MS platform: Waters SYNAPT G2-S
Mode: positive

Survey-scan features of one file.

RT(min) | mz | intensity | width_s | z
8.39 | 100.957 | 2.2e3 | 121 | -
8.39 | 141.984 | 1.9e3 | 96 | -
8.39 | 133.064 | 1.2e3 | 101 | -
8.39 | 235.205 | 3.9e2 | 76 | -
8.39 | 319.223 | 3.8e2 | 43 | -
8.39 | 257.136 | 3.3e2 | 39 | -
8.47 | 263.198 | 1.5e3 | 16 | -
8.47 | 193.131 | 3.0e2 | 43 | -
8.47 | 141.068 | 2.5e2 | 36 | -
8.61 | 335.218 | 2.0e3 | 28 | -
8.61 | 293.208 | 2.4e2 | 36 | -
8.67 | 430.388 | 3.4e3 | 12 | -
8.67 | 473.307 | 8.3e2 | 28 | -
8.67 | 361.234 | 7.0e2 | 28 | -
8.67 | 102.955 | 4.0e2 | 84 | -
8.67 | 181.072 | 3.7e2 | 101 | -
8.75 | 507.296 | 3.3e3 | 23 | -
8.75 | 149.023 | 1.8e3 | 20 | -
8.75 | 277.213 | 1.6e3 | 25 | -
8.75 | 331.208 | 3.3e2 | 36 | -
8.80 | 279.193 | 5.3e2 | 32 | -
8.86 | 349.234 | 4.9e2 | 32 | -
8.86 | 353.304 | 3.3e2 | 25 | -
8.94 | 508.383 | 5.6e2 | 15 | -
9.00 | 291.228 | 1.3e3 | 25 | -
9.00 | 156.042 | 6.6e2 | 129 | -
9.00 | 321.239 | 6.4e2 | 25 | -
9.08 | 463.302 | 2.7e3 | 16 | -
9.08 | 507.327 | 2.5e3 | 16 | -
9.08 | 282.278 | 1.9e3 | 13 | -
9.08 | 327.099 | 1.8e3 | 16 | -
9.08 | 550.429 | 1.2e3 | 28 | 1
9.08 | 343.131 | 5.9e2 | 16 | -
9.08 | 153.066 | 4.0e2 | 196 | -
9.14 | 524.297 | 3.0e3 | 12 | -
9.14 | 363.249 | 2.7e3 | 20 | -
9.14 | 546.280 | 2.3e3 | 12 | -
9.14 | 313.212 | 9.4e2 | 36 | -
9.22 | 531.386 | 6.4e2 | 40 | -
9.22 | 359.200 | 2.8e2 | 40 | -
9.22 | 140.993 | 2.8e2 | 28 | -
9.27 | 333.153 | 5.3e2 | 76 | -
9.27 | 399.214 | 4.6e2 | 20 | -
9.33 | 473.344 | 1.7e3 | 32 | -
9.33 | 305.244 | 9.1e2 | 33 | -
9.33 | 195.122 | 4.9e2 | 32 | -
9.33 | 260.818 | 2.3e2 | 36 | -
9.33 | 249.110 | 2.3e2 | 40 | -
9.41 | 443.331 | 1.3e3 | 36 | -
9.41 | 152.022 | 1.0e3 | 60 | -
9.41 | 355.245 | 7.6e2 | 33 | -
9.41 | 160.097 | 6.2e2 | 64 | -
9.41 | 258.821 | 4.8e2 | 40 | -
9.41 | 149.083 | 4.8e2 | 28 | -
9.41 | 622.471 | 4.8e2 | 20 | -
9.41 | 376.217 | 4.1e2 | 56 | -
9.41 | 164.930 | 4.0e2 | 88 | -
9.41 | 338.342 | 3.8e2 | 36 | -
9.41 | 351.252 | 3.6e2 | 23 | -
9.41 | 304.299 | 3.6e2 | 65 | -
9.41 | 180.904 | 3.5e2 | 63 | -
9.41 | 114.092 | 3.4e2 | 96 | -
9.41 | 360.361 | 2.9e2 | 36 | -
9.41 | 280.096 | 2.2e2 | 17 | -
9.47 | 327.229 | 3.2e3 | 17 | -
9.47 | 114.067 | 2.3e3 | 117 | -
9.47 | 136.048 | 9.6e2 | 68 | -
9.47 | 337.104 | 9.5e2 | 84 | -
9.47 | 402.357 | 6.6e2 | 45 | -
9.47 | 365.105 | 4.9e2 | 81 | -
9.47 | 619.437 | 4.7e2 | 28 | -
9.47 | 445.169 | 4.6e2 | 20 | -
9.47 | 283.222 | 4.3e2 | 28 | -
9.47 | 305.157 | 4.3e2 | 84 | -
9.47 | 350.269 | 4.1e2 | 23 | -
9.47 | 446.883 | 3.9e2 | 60 | -
9.47 | 381.107 | 3.8e2 | 56 | -
9.47 | 431.390 | 3.1e2 | 73 | -
9.47 | 362.761 | 2.9e2 | 52 | -
9.55 | 184.889 | 2.2e3 | 84 | 1
9.55 | 371.254 | 1.5e3 | 20 | -
9.55 | 200.863 | 1.4e3 | 68 | -
9.55 | 171.100 | 1.4e3 | 91 | -
9.55 | 199.181 | 1.1e3 | 80 | -
9.55 | 383.276 | 9.8e2 | 25 | -
9.55 | 373.233 | 9.3e2 | 32 | -
9.55 | 224.029 | 9.2e2 | 89 | -
9.55 | 236.167 | 9.2e2 | 89 | -
9.55 | 430.389 | 6.3e2 | 56 | -
9.55 | 141.066 | 5.3e2 | 109 | -
9.55 | 241.176 | 5.1e2 | 45 | -
9.55 | 136.022 | 4.9e2 | 89 | -
9.55 | 216.130 | 4.5e2 | 73 | -
9.55 | 104.071 | 4.5e2 | 73 | -
9.55 | 399.247 | 4.5e2 | 56 | -
9.55 | 663.467 | 4.4e2 | 35 | -
9.55 | 138.055 | 4.1e2 | 52 | -
9.55 | 221.163 | 3.8e2 | 40 | -
9.55 | 229.068 | 3.7e2 | 128 | -
9.55 | 307.189 | 3.7e2 | 33 | -
9.55 | 257.955 | 3.4e2 | 32 | -
9.55 | 467.296 | 3.4e2 | 16 | -
9.55 | 293.172 | 3.3e2 | 160 | -
9.55 | 134.071 | 3.2e2 | 204 | -
9.55 | 236.998 | 3.0e2 | 64 | -
9.55 | 232.811 | 2.6e2 | 49 | -
9.55 | 234.981 | 2.4e2 | 28 | -
9.55 | 378.737 | 2.3e2 | 48 | -
9.55 | 487.319 | 2.0e2 | 20 | -
9.61 | 166.084 | 2.7e3 | 104 | -
9.61 | 487.358 | 2.0e3 | 16 | -
9.61 | 171.149 | 1.7e3 | 258 | -
9.61 | 703.571 | 6.9e2 | 25 | -
9.61 | 137.071 | 5.8e2 | 72 | -
9.61 | 176.119 | 4.8e2 | 72 | -
9.61 | 136.088 | 4.5e2 | 40 | -
9.61 | 345.239 | 3.5e2 | 35 | -
9.61 | 100.076 | 3.3e2 | 45 | -
9.61 | 481.312 | 3.2e2 | 23 | -
9.61 | 327.252 | 2.9e2 | 92 | -
9.61 | 157.084 | 2.9e2 | 48 | -
9.61 | 205.068 | 2.8e2 | 32 | -
9.61 | 250.868 | 2.6e2 | 28 | -
9.61 | 395.237 | 2.6e2 | 23 | -
9.61 | 284.812 | 2.0e2 | 20 | -
9.69 | 187.126 | 1.1e3 | 153 | -
9.69 | 332.331 | 8.5e2 | 120 | 1
9.69 | 315.177 | 8.4e2 | 65 | -
9.69 | 220.112 | 5.6e2 | 101 | -
9.69 | 350.252 | 5.1e2 | 77 | -
9.69 | 326.380 | 5.0e2 | 36 | -
9.69 | 284.295 | 4.8e2 | 36 | -
9.69 | 302.077 | 3.5e2 | 132 | -
9.69 | 133.076 | 3.4e2 | 64 | -
9.69 | 313.161 | 3.4e2 | 48 | -
9.69 | 162.111 | 3.2e2 | 33 | -
9.69 | 343.172 | 2.8e2 | 40 | -
9.69 | 377.176 | 2.8e2 | 28 | -
9.69 | 358.368 | 2.7e2 | 28 | -
9.69 | 221.115 | 2.5e2 | 81 | -
9.69 | 286.309 | 2.4e2 | 43 | -
9.69 | 719.529 | 1.8e2 | 28 | -
9.74 | 522.597 | 2.8e3 | 12 | -
9.74 | 282.221 | 2.0e3 | 16 | -
9.74 | 250.177 | 1.1e3 | 28 | -
9.74 | 216.837 | 8.4e2 | 76 | -
9.74 | 405.174 | 6.3e2 | 44 | -
9.74 | 427.304 | 4.8e2 | 32 | -
9.74 | 725.558 | 4.8e2 | 15 | -
9.74 | 164.106 | 3.9e2 | 20 | -
9.74 | 336.837 | 3.5e2 | 77 | -
9.74 | 174.091 | 2.2e2 | 48 | -
9.80 | 226.159 | 5.7e2 | 68 | -
9.80 | 268.850 | 5.5e2 | 79 | -
9.80 | 393.296 | 5.0e2 | 40 | -
9.80 | 290.076 | 3.3e2 | 36 | -
9.80 | 156.080 | 2.9e2 | 56 | -
9.80 | 401.143 | 2.8e2 | 36 | -
9.88 | 501.373 | 1.3e3 | 12 | -
9.88 | 252.876 | 6.4e2 | 84 | -
9.88 | 373.219 | 3.7e2 | 116 | -
9.88 | 242.847 | 3.6e2 | 69 | -
9.94 | 413.323 | 1.7e3 | 16 | -
9.94 | 457.348 | 8.4e2 | 16 | -
9.94 | 178.134 | 3.9e2 | 123 | -
9.94 | 172.112 | 2.8e2 | 79 | -
9.94 | 457.330 | 2.4e2 | 52 | -
9.94 | 165.048 | 2.3e2 | 25 | -
9.94 | 308.207 | 2.3e2 | 73 | -
10.02 | 245.099 | 8.9e2 | 246 | -
10.02 | 377.211 | 5.9e2 | 31 | -
10.02 | 277.104 | 3.3e2 | 140 | -
10.02 | 262.180 | 3.3e2 | 52 | -
10.02 | 359.204 | 2.7e2 | 59 | -
10.07 | 150.103 | 6.7e2 | 51 | -
10.07 | 136.112 | 6.5e2 | 72 | -
10.07 | 289.123 | 6.3e2 | 16 | -
10.07 | 241.177 | 3.3e2 | 36 | -
10.07 | 329.193 | 3.0e2 | 226 | -
10.07 | 190.096 | 3.0e2 | 76 | -
10.07 | 166.134 | 2.6e2 | 131 | -
10.07 | 353.208 | 2.6e2 | 20 | -
10.07 | 190.108 | 2.5e2 | 28 | -
10.07 | 361.242 | 2.5e2 | 35 | -
10.07 | 246.206 | 1.9e2 | 33 | -
10.15 | 284.295 | 1.7e3 | 12 | -
10.15 | 361.146 | 9.6e2 | 171 | -
10.15 | 315.178 | 9.2e2 | 56 | -
10.15 | 230.248 | 9.2e2 | 238 | -
10.15 | 109.076 | 8.4e2 | 60 | -
10.15 | 239.090 | 5.7e2 | 28 | -
10.15 | 691.492 | 4.5e2 | 25 | -
10.15 | 352.811 | 4.0e2 | 24 | -
10.15 | 398.242 | 3.7e2 | 88 | -
10.15 | 193.132 | 3.7e2 | 72 | -
10.15 | 168.114 | 3.4e2 | 214 | -
10.15 | 273.132 | 3.1e2 | 28 | -
10.15 | 514.881 | 2.3e2 | 28 | -
10.15 | 206.129 | 2.2e2 | 23 | -
10.15 | 199.095 | 2.1e2 | 53 | -
10.21 | 215.125 | 3.2e3 | 239 | -
10.21 | 182.058 | 1.5e3 | 23 | -
10.21 | 301.075 | 1.3e3 | 127 | -
10.21 | 261.109 | 1.2e3 | 52 | -
10.21 | 174.128 | 1.0e3 | 254 | -
10.21 | 271.151 | 9.5e2 | 56 | -
10.21 | 213.146 | 8.2e2 | 41 | -
10.21 | 385.233 | 7.9e2 | 16 | -
10.21 | 233.078 | 7.1e2 | 223 | -
10.21 | 207.111 | 6.9e2 | 156 | -
10.21 | 185.115 | 6.2e2 | 73 | -
10.21 | 381.109 | 5.7e2 | 156 | -
10.21 | 366.137 | 5.6e2 | 24 | -
10.21 | 441.297 | 5.1e2 | 20 | -
10.21 | 336.127 | 3.1e2 | 36 | -
10.21 | 251.127 | 3.0e2 | 35 | -
10.21 | 284.823 | 3.0e2 | 48 | -
10.21 | 188.119 | 2.9e2 | 67 | -
10.21 | 207.100 | 2.5e2 | 40 | -
10.21 | 472.811 | 2.4e2 | 43 | -
10.21 | 831.683 | 2.3e2 | 63 | -
10.21 | 221.074 | 2.3e2 | 44 | -
10.27 | 383.313 | 1.1e3 | 28 | -
10.27 | 360.243 | 1.0e3 | 148 | -
10.27 | 135.003 | 6.4e2 | 69 | -
10.27 | 427.339 | 6.4e2 | 24 | -
10.27 | 258.279 | 6.4e2 | 84 | -
10.27 | 215.089 | 6.2e2 | 243 | -
10.27 | 139.098 | 6.1e2 | 79 | -
10.27 | 285.204 | 5.3e2 | 44 | -
10.27 | 274.172 | 4.9e2 | 69 | -
10.27 | 320.864 | 4.1e2 | 64 | -
10.27 | 204.125 | 3.8e2 | 215 | -
10.27 | 610.177 | 3.7e2 | 24 | -
10.27 | 149.108 | 3.4e2 | 48 | -
10.27 | 190.134 | 3.2e2 | 83 | -
10.27 | 817.665 | 2.9e2 | 39 | -
10.27 | 141.103 | 2.9e2 | 36 | -
10.27 | 329.228 | 2.9e2 | 67 | -
10.27 | 178.097 | 2.8e2 | 99 | -
10.27 | 179.118 | 2.7e2 | 68 | -
10.27 | 165.140 | 2.6e2 | 44 | -
10.27 | 218.131 | 2.0e2 | 84 | -
10.27 | 259.079 | 2.0e2 | 31 | -
10.27 | 173.108 | 1.9e2 | 80 | -
10.35 | 207.124 | 3.7e2 | 187 | -
10.35 | 498.901 | 3.4e2 | 80 | -
10.35 | 382.315 | 2.0e2 | 67 | -
10.40 | 377.120 | 4.6e2 | 95 | -
10.40 | 158.030 | 3.0e2 | 119 | -
10.40 | 343.172 | 2.8e2 | 115 | -
10.40 | 370.869 | 2.6e2 | 87 | -
10.40 | 180.102 | 2.6e2 | 44 | -
10.40 | 362.150 | 2.3e2 | 69 | -
10.48 | 524.359 | 1.9e3 | 16 | 2
10.48 | 273.094 | 1.5e3 | 235 | 1
10.48 | 201.073 | 1.0e3 | 167 | -
10.48 | 333.094 | 6.1e2 | 83 | -
10.48 | 139.087 | 4.1e2 | 60 | -
10.48 | 598.833 | 3.2e2 | 80 | -
10.54 | 257.136 | 1.2e3 | 243 | -
10.54 | 271.188 | 8.6e2 | 143 | -
10.54 | 248.870 | 6.0e2 | 115 | -
10.54 | 313.236 | 3.2e2 | 92 | -
10.54 | 155.154 | 2.2e2 | 36 | -
10.54 | 272.152 | 2.1e2 | 24 | -
10.54 | 214.111 | 2.0e2 | 23 | -
10.54 | 181.134 | 1.8e2 | 23 | -
10.62 | 429.239 | 3.6e3 | 15 | 1
10.62 | 220.111 | 5.6e2 | 60 | -
10.62 | 650.849 | 4.2e2 | 123 | -
10.62 | 234.893 | 4.2e2 | 179 | -
10.62 | 724.779 | 3.8e2 | 61 | -
10.62 | 352.102 | 3.0e2 | 20 | -
10.62 | 287.145 | 2.8e2 | 23 | -
10.62 | 546.822 | 2.2e2 | 44 | -
10.62 | 174.103 | 2.2e2 | 15 | -
10.62 | 270.978 | 2.1e2 | 56 | -
10.62 | 844.781 | 2.0e2 | 59 | -
10.62 | 361.247 | 1.5e2 | 28 | -
10.67 | 130.159 | 3.0e2 | 147 | -
10.67 | 702.863 | 2.9e2 | 95 | -
10.67 | 640.818 | 2.8e2 | 80 | -
10.67 | 489.193 | 2.8e2 | 75 | -
10.67 | 349.183 | 1.9e2 | 28 | -
10.73 | 553.381 | 1.4e3 | 20 | -
10.73 | 187.093 | 4.0e2 | 41 | -
10.73 | 304.300 | 3.9e2 | 36 | -
10.73 | 452.832 | 3.7e2 | 87 | -
10.73 | 280.096 | 2.8e2 | 155 | -
10.73 | 155.118 | 2.1e2 | 20 | -
10.73 | 358.368 | 2.1e2 | 33 | -
10.73 | 708.812 | 2.0e2 | 118 | -
10.73 | 399.306 | 1.3e2 | 39 | -
10.81 | 187.095 | 4.3e2 | 56 | -
10.81 | 167.087 | 3.8e2 | 56 | -
10.81 | 530.847 | 3.7e2 | 120 | -
10.81 | 421.146 | 3.5e2 | 97 | -
10.81 | 259.152 | 2.8e2 | 139 | -
10.81 | 445.168 | 2.6e2 | 59 | -
10.81 | 134.097 | 2.4e2 | 24 | -
10.81 | 329.157 | 2.2e2 | 79 | -
10.81 | 388.392 | 2.1e2 | 24 | -
10.81 | 208.109 | 1.8e2 | 36 | -
10.87 | 273.092 | 1.1e3 | 35 | -
10.87 | 261.131 | 1.0e3 | 246 | -
10.87 | 138.103 | 8.8e2 | 167 | -
10.87 | 166.109 | 3.6e2 | 51 | -
10.87 | 192.114 | 3.3e2 | 75 | -
10.87 | 734.807 | 3.2e2 | 136 | -
10.87 | 167.117 | 2.3e2 | 92 | -
10.87 | 272.199 | 2.2e2 | 28 | -
10.87 | 182.190 | 2.2e2 | 41 | -
10.87 | 218.140 | 1.4e2 | 28 | -
10.87 | 184.111 | 1.4e2 | 41 | -
10.95 | 582.860 | 4.5e2 | 79 | -
10.95 | 551.631 | 2.1e2 | 31 | -
11.00 | 786.819 | 3.6e2 | 83 | -
11.00 | 333.150 | 3.3e2 | 51 | -
11.00 | 100.958 | 3.1e2 | 139 | -
11.00 | 318.123 | 2.6e2 | 178 | -
11.00 | 152.107 | 2.5e2 | 83 | -
11.00 | 180.066 | 2.0e2 | 33 | -
11.00 | 232.171 | 2.0e2 | 28 | -
11.00 | 406.177 | 1.8e2 | 39 | -
11.00 | 448.887 | 1.7e2 | 36 | -
11.00 | 245.116 | 1.6e2 | 52 | -
11.08 | 441.296 | 2.2e3 | 20 | 1
11.08 | 457.271 | 2.0e3 | 20 | 1
11.08 | 123.092 | 1.3e3 | 239 | -
11.08 | 357.149 | 7.8e2 | 16 | -
11.08 | 582.861 | 6.0e2 | 72 | -
11.08 | 666.821 | 4.3e2 | 59 | -
11.08 | 153.103 | 3.9e2 | 75 | -
11.08 | 244.924 | 3.8e2 | 144 | -
11.08 | 498.895 | 3.3e2 | 64 | -
11.08 | 449.198 | 3.2e2 | 132 | -
11.08 | 347.131 | 3.1e2 | 52 | -
11.08 | 309.204 | 2.4e2 | 67 | -
11.08 | 172.154 | 2.0e2 | 28 | -
11.08 | 157.085 | 1.9e2 | 35 | -
11.08 | 745.590 | 1.7e2 | 39 | -
11.14 | 201.111 | 4.4e2 | 36 | -
11.14 | 634.873 | 3.6e2 | 39 | -
11.14 | 150.092 | 3.1e2 | 155 | -
11.14 | 478.834 | 2.9e2 | 108 | -
11.14 | 572.832 | 2.9e2 | 167 | -
11.14 | 229.156 | 2.9e2 | 95 | -
11.14 | 239.091 | 2.8e2 | 44 | -
11.14 | 817.660 | 2.4e2 | 36 | -
11.14 | 286.951 | 2.3e2 | 131 | -
11.14 | 175.086 | 1.5e2 | 44 | -
11.20 | 355.155 | 6.6e2 | 16 | -
11.20 | 285.130 | 4.9e2 | 56 | -
11.20 | 259.114 | 4.5e2 | 79 | -
11.20 | 174.103 | 3.1e2 | 131 | -
11.20 | 161.108 | 3.0e2 | 108 | -
11.20 | 656.794 | 3.0e2 | 62 | -
11.20 | 240.002 | 2.7e2 | 52 | -
11.20 | 614.809 | 2.2e2 | 67 | -
11.27 | 394.873 | 8.8e2 | 136 | -
11.27 | 608.943 | 8.7e2 | 16 | -
11.27 | 611.422 | 8.3e2 | 16 | -
11.27 | 152.083 | 3.2e2 | 36 | -
11.27 | 163.123 | 3.0e2 | 195 | -
11.27 | 299.107 | 2.8e2 | 52 | -
11.27 | 333.156 | 2.5e2 | 23 | -
11.27 | 389.249 | 1.8e2 | 47 | -
11.33 | 337.235 | 3.0e2 | 114 | -
11.33 | 438.855 | 2.7e2 | 60 | -
11.33 | 301.138 | 2.2e2 | 47 | -
11.33 | 250.178 | 2.0e2 | 39 | -
11.33 | 719.523 | 1.9e2 | 41 | -
11.41 | 273.167 | 2.2e3 | 235 | -
11.41 | 436.858 | 6.7e2 | 80 | -
11.41 | 191.129 | 3.3e2 | 128 | -
11.41 | 172.111 | 3.2e2 | 103 | -
11.41 | 155.155 | 3.1e2 | 123 | -
11.41 | 127.087 | 2.6e2 | 75 | -
11.41 | 193.130 | 2.5e2 | 39 | -
11.41 | 733.539 | 2.2e2 | 31 | -
11.41 | 192.138 | 2.0e2 | 32 | -
11.41 | 269.135 | 1.9e2 | 21 | -
11.41 | 464.860 | 1.7e2 | 24 | -
11.41 | 177.103 | 1.5e2 | 23 | -
11.47 | 125.108 | 1.3e3 | 231 | -
11.47 | 247.166 | 7.2e2 | 143 | -
11.47 | 177.113 | 4.4e2 | 56 | -
11.47 | 181.111 | 2.9e2 | 15 | -
11.47 | 134.097 | 2.2e2 | 41 | -
11.47 | 143.118 | 2.2e2 | 56 | -
11.47 | 443.302 | 2.0e2 | 31 | -
11.47 | 128.954 | 1.9e2 | 23 | -
11.47 | 770.851 | 1.8e2 | 56 | -
11.47 | 132.080 | 1.7e2 | 24 | -
11.54 | 271.152 | 6.6e2 | 64 | -
11.54 | 410.847 | 3.7e2 | 91 | -
11.54 | 153.114 | 3.2e2 | 159 | -
11.54 | 386.843 | 2.2e2 | 59 | -
11.54 | 488.871 | 2.1e2 | 67 | -
